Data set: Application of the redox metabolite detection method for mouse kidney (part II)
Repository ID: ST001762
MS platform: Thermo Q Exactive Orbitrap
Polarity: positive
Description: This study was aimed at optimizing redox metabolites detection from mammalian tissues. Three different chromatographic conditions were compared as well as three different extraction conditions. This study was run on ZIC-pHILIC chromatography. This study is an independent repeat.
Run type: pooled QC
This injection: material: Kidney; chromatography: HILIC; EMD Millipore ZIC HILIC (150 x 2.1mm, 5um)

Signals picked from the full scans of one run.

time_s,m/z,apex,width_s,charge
1237,416.742,4.5e4,15,-
1237,522.771,4.4e4,25,-
1237,500.724,4.1e4,19,-
1237,478.742,3.8e4,24,-
1237,536.673,3.6e4,25,-
1237,666.690,3.6e4,12,-
1237,478.715,3.5e4,24,-
1237,418.757,3.4e4,25,-
1237,234.865,3.2e4,12,-
1237,224.186,3.2e4,25,-
1237,302.810,3.0e4,24,-
1238,398.771,1.8e5,31,-
1238,260.857,1.7e5,39,-
1238,316.785,1.3e5,25,-
1238,250.843,1.3e5,39,-
1238,254.865,9.3e4,33,-
1238,356.778,8.7e4,27,-
1238,414.745,8.6e4,21,-
1238,476.744,7.9e4,22,-
1238,234.840,7.4e4,31,-
1238,198.923,7.1e4,40,-
1238,322.858,6.8e4,42,-
1238,660.683,6.6e4,22,-
1238,422.750,6.4e4,31,-
1238,462.768,5.3e4,30,-
1238,496.736,4.8e4,42,-
1238,438.724,4.5e4,25,-
1238,484.750,4.2e4,27,-
1238,252.841,3.7e4,33,-
1238,620.664,3.6e4,19,-
1238,574.637,3.3e4,12,-
1238,534.692,3.3e4,21,-
1238,294.858,3.2e4,37,-
1240,232.842,2.5e5,28,-
1240,360.814,1.8e5,33,-
1240,218.866,1.4e5,39,-
1240,444.796,1.1e5,40,-
1240,96.928,9.5e4,39,-
1240,320.837,8.5e4,39,-
1240,400.768,7.6e4,25,-
